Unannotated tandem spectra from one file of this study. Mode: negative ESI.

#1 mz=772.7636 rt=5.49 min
{"ions": {"442.806": 100,"460.819": 55,"478.828": 46,"96.970": 44,"540.055": 29,"176.937": 26,"362.427": 25,"194.947": 24,"242.749": 22,"72.094": 20,"76.887": 19}}

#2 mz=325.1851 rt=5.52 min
{"ions": {"325.185": 100,"89.353": 1,"137.253": 1,"237.227": 1}}

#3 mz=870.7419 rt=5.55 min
{"ions": {"478.831": 100,"96.970": 88,"460.820": 80,"576.808": 76,"176.936": 66,"581.464": 61,"465.239": 60,"369.168": 58,"139.157": 54,"77.081": 48}}

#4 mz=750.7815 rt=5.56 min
{"ions": {"456.848": 100,"420.828": 77,"438.833": 56,"194.947": 34,"96.969": 24,"402.816": 13,"216.928": 12,"568.760": 12,"504.334": 11,"656.446": 9,"76.915": 9}}

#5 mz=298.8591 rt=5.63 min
{"ions": {"218.214": 100,"295.762": 93,"106.101": 77}}

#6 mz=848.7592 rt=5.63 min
{"ions": {"456.846": 100,"194.947": 38,"431.231": 24,"632.863": 24,"593.128": 23,"464.013": 21,"113.071": 21,"153.004": 21,"73.902": 18}}

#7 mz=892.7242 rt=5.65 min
{"ions": {"562.394": 100,"598.786": 99,"587.205": 95,"96.970": 90,"480.170": 88,"79.893": 77,"113.059": 76,"194.814": 75}}

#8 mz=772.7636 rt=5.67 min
{"ions": {"478.827": 100,"442.810": 96,"460.816": 41,"96.970": 40,"424.799": 34,"393.797": 29,"677.120": 28,"265.769": 27,"194.947": 26,"95.006": 23,"380.834": 23}}

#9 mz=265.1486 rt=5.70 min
{"ions": {"265.148": 100,"96.960": 28}}

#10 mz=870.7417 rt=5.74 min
{"ions": {"478.829": 100,"460.819": 90,"576.810": 80,"658.728": 64,"237.286": 59,"116.148": 54}}

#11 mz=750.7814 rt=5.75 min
{"ions": {"456.848": 100,"420.825": 61,"438.835": 53,"194.947": 39,"96.970": 34,"176.937": 15,"318.877": 14,"446.961": 14,"216.930": 13,"336.888": 12,"402.812": 11,"492.013": 9,"140.880": 9,"138.906": 8}}

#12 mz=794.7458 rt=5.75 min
{"ions": {"562.763": 100,"526.748": 98,"314.353": 66,"96.970": 64,"123.996": 56,"66.068": 56,"58.078": 54}}

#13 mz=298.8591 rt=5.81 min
{"ions": {"272.881": 100,"240.187": 98,"134.937": 86,"240.113": 83,"80.088": 75}}

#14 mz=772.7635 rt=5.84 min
{"ions": {"442.808": 100,"96.970": 83,"478.826": 47,"460.817": 47,"424.793": 29,"194.946": 28,"216.929": 28,"138.036": 25,"538.178": 25,"424.057": 24,"235.082": 21,"128.084": 21,"66.019": 20,"196.031": 19}}

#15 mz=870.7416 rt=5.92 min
{"ions": {"96.970": 100,"478.829": 76,"442.805": 71,"768.667": 65,"460.814": 60,"576.804": 59,"628.055": 57,"822.938": 56,"155.065": 55,"125.061": 49}}

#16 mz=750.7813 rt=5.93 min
{"ions": {"456.847": 100,"438.835": 50,"420.825": 45,"96.970": 36,"194.946": 19,"318.878": 9,"93.035": 8}}

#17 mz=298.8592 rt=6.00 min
{"ions": {"142.030": 100,"87.027": 88}}

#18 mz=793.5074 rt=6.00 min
{"ions": {"279.232": 100,"303.234": 58,"96.970": 17,"552.459": 15,"157.842": 14,"155.112": 14,"526.928": 13,"112.856": 12,"66.906": 12}}

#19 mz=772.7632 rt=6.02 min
{"ions": {"442.805": 100,"460.817": 74,"478.826": 43,"96.969": 33,"176.935": 23,"531.750": 21,"522.776": 19,"159.870": 18,"149.812": 17,"59.041": 14}}

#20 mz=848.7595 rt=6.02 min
{"ions": {"456.846": 100,"96.970": 70,"194.947": 59,"84.938": 47,"103.087": 45,"178.194": 42,"93.040": 41}}

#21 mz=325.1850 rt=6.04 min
{"ions": {"325.185": 100,"183.012": 1,"145.053": 1,"183.130": 1,"127.127": 1,"196.835": 1,"273.191": 1,"149.118": 1,"62.022": 1}}

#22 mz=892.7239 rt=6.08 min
{"ions": {"580.791": 100,"486.711": 91,"512.357": 89,"406.940": 81,"275.940": 78,"100.999": 72}}

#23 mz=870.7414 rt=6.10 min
{"ions": {"442.807": 100,"194.947": 78,"696.093": 54,"111.929": 48,"180.218": 45}}

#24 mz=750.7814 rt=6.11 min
{"ions": {"456.848": 100,"420.824": 71,"96.970": 58,"438.834": 43,"216.929": 41,"194.947": 28,"318.877": 21,"78.958": 17,"176.935": 15,"630.325": 14,"541.627": 13,"655.674": 13}}

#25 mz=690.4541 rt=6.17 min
{"ions": {"327.233": 100,"283.243": 53,"96.969": 47,"380.223": 20,"194.947": 20,"294.876": 15,"572.191": 14,"458.771": 14,"328.795": 12,"196.039": 12,"328.179": 12,"149.862": 12,"124.941": 12,"187.955": 11,"124.884": 11,"167.213": 11}}

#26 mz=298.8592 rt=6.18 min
{"ions": {"249.096": 100,"122.130": 82,"181.067": 81,"94.962": 79,"57.905": 76}}

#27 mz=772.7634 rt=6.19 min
{"ions": {"442.806": 100,"478.825": 76,"460.816": 43,"535.411": 39,"96.970": 30,"576.800": 28,"159.898": 23,"430.028": 22,"522.777": 21,"194.947": 21,"486.745": 19,"70.967": 17,"86.994": 16}}

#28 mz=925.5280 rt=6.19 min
{"ions": {"171.006": 100,"78.959": 72,"281.248": 59,"279.233": 34,"925.529": 26,"417.241": 17,"872.259": 15,"167.219": 14,"207.114": 14,"259.135": 14,"372.157": 14,"355.827": 13}}

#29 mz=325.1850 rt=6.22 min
{"ions": {"325.185": 100,"282.291": 1,"183.012": 1,"232.917": 1,"224.173": 1,"103.847": 1}}

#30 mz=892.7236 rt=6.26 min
{"ions": {"544.754": 100,"667.257": 54,"673.262": 54,"883.031": 54,"598.783": 42}}

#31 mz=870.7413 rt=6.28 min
{"ions": {"576.803": 100,"442.806": 98,"96.970": 85,"460.819": 76,"398.742": 65,"424.357": 58,"182.919": 57,"99.032": 57,"101.980": 55,"79.031": 48}}

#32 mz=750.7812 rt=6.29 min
{"ions": {"456.848": 100,"420.826": 51,"438.836": 40,"96.970": 21,"194.946": 16,"216.929": 15,"402.815": 10,"87.864": 10,"148.150": 9,"116.919": 8}}

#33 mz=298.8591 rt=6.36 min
{"ions": {"148.911": 100,"69.933": 84,"55.031": 80}}

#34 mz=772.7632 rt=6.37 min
{"ions": {"460.819": 100,"442.807": 97,"478.828": 90,"96.969": 38,"424.799": 32,"756.688": 31,"176.937": 25,"759.792": 23,"437.950": 23,"62.050": 15}}

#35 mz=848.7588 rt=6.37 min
{"ions": {"456.849": 100,"194.947": 85,"541.231": 46,"96.970": 45,"141.100": 44,"493.549": 43,"321.049": 42,"239.226": 42,"334.383": 41,"86.945": 37}}

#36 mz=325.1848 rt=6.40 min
{"ions": {"325.185": 100,"183.013": 2,"207.890": 1,"66.945": 1,"179.164": 1,"50.957": 1}}

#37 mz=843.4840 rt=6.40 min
{"ions": {"281.248": 100,"253.218": 85,"745.504": 37,"96.960": 30,"371.452": 10,"818.325": 10,"764.768": 9,"432.819": 9,"659.790": 9,"449.230": 8,"152.996": 8,"98.073": 7,"139.990": 7}}

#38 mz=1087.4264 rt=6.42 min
{"ions": {"216.929": 100,"198.919": 51,"96.970": 35,"78.959": 18,"314.905": 9,"689.177": 5,"181.983": 5,"324.819": 5,"386.803": 5,"317.252": 5,"176.935": 5,"168.214": 5,"187.999": 5,"170.801": 4,"279.014": 4}}

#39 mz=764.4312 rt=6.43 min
{"ions": {"303.234": 100,"666.454": 29,"380.221": 17,"362.211": 7,"304.238": 6,"78.959": 5,"259.243": 5}}

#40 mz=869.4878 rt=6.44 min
{"ions": {"96.970": 100,"78.959": 20,"771.510": 15,"659.515": 8}}

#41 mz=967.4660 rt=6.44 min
{"ions": {"96.970": 100,"771.508": 32,"659.515": 21,"78.959": 15,"176.936": 14,"194.947": 13,"702.633": 4,"796.499": 4,"533.892": 4,"535.582": 4,"575.984": 4}}

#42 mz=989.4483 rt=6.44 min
{"ions": {"216.928": 100,"198.918": 95,"96.970": 73,"78.959": 9,"517.730": 7,"229.238": 6}}

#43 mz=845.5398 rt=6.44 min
{"ions": {"307.265": 100,"327.234": 40,"85.087": 12,"82.902": 11,"96.969": 11,"60.001": 10,"67.006": 10}}

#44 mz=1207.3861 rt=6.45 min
{"ions": {"318.876": 100,"336.887": 67,"300.868": 59,"216.929": 53,"96.970": 19,"1080.024": 17,"712.098": 14,"422.860": 14,"278.238": 13,"276.985": 13,"175.226": 12}}

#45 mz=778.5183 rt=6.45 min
{"ions": {"778.518": 100,"194.947": 12,"222.817": 9,"674.816": 8,"427.340": 8,"420.174": 7}}

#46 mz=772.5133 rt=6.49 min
{"ions": {"96.970": 100,"78.959": 29,"442.807": 13,"478.827": 10,"460.818": 10,"633.223": 8,"660.516": 7,"449.122": 7,"502.069": 7,"182.858": 6,"620.602": 6,"449.052": 6,"218.169": 6,"90.912": 6,"60.058": 5,"64.946": 5,"86.106": 5}}

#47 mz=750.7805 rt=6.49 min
{"ions": {"456.847": 100,"420.827": 62,"438.837": 54,"96.970": 22,"216.928": 16,"318.874": 13,"336.886": 12,"643.973": 12,"96.976": 10}}

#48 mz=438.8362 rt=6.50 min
{"ions": {"96.969": 100,"300.868": 31,"302.387": 24,"262.503": 23,"85.341": 19,"51.019": 19}}

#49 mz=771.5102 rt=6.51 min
{"ions": {"96.970": 100,"279.233": 24,"305.248": 22,"78.959": 21,"281.250": 19,"255.232": 10,"307.264": 9,"253.216": 8,"771.521": 7,"236.132": 6,"302.749": 6,"155.874": 5,"69.920": 4}}

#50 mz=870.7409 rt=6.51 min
{"ions": {"96.970": 100,"627.402": 60,"428.826": 60,"364.295": 57,"537.325": 54,"715.080": 53}}

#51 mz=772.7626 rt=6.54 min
{"ions": {"442.807": 100,"96.970": 86,"279.233": 83,"253.218": 82,"460.819": 70,"281.249": 38,"280.236": 36,"307.264": 35,"424.796": 31,"282.250": 27,"179.979": 20,"522.774": 19,"197.218": 17,"370.204": 16,"110.967": 16,"75.904": 15,"73.906": 14}}

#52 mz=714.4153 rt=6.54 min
{"ions": {"253.217": 100,"616.434": 8,"380.217": 6,"551.287": 5,"87.024": 4}}

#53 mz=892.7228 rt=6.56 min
{"ions": {"580.780": 100,"598.788": 87,"621.919": 68,"246.847": 58,"123.164": 52}}

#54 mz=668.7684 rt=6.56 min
{"ions": {"436.792": 100,"454.799": 27,"194.947": 26,"495.948": 21,"306.283": 20,"303.236": 20,"472.818": 20,"428.473": 18,"298.182": 17,"575.431": 17,"296.250": 16,"87.118": 16,"81.953": 14,"119.969": 14}}

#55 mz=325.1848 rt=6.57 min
{"ions": {"325.185": 100,"183.013": 2,"302.700": 1,"120.051": 1,"188.139": 1,"149.944": 1}}

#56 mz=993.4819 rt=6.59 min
{"ions": {"96.970": 100,"797.527": 39,"78.959": 25,"685.529": 10,"194.947": 9,"176.937": 8,"216.929": 6,"75.875": 4}}

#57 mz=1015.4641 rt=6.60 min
{"ions": {"216.929": 100,"198.918": 67,"96.970": 42,"78.959": 20,"976.823": 6,"866.536": 5,"213.197": 5,"134.963": 5,"196.032": 5}}

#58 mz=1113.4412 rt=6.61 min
{"ions": {"216.929": 100,"198.918": 66,"96.969": 36,"78.959": 17,"314.906": 9,"1091.257": 6,"91.975": 5,"161.802": 5,"245.817": 4,"305.244": 4}}

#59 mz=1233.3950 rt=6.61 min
{"ions": {"336.888": 100,"318.877": 96,"300.866": 65,"216.929": 43,"96.970": 14,"777.887": 10,"536.451": 10,"753.417": 9,"755.797": 9}}

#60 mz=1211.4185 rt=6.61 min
{"ions": {"216.928": 100,"198.919": 47,"96.970": 22,"314.905": 15,"930.686": 13,"514.138": 13,"393.716": 13,"215.899": 12,"393.198": 12}}

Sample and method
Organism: Homo sapiens
Mass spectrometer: Thermo Q Exactive Orbitrap
Study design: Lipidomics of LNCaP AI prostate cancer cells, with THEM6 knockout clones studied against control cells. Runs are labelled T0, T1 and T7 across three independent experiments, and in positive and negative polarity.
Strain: LNCaP AI
Material: LNCaP AI cells
Method: negative polarity, reversed-phase C18
Extract: butanol-methanol (1:1)
Run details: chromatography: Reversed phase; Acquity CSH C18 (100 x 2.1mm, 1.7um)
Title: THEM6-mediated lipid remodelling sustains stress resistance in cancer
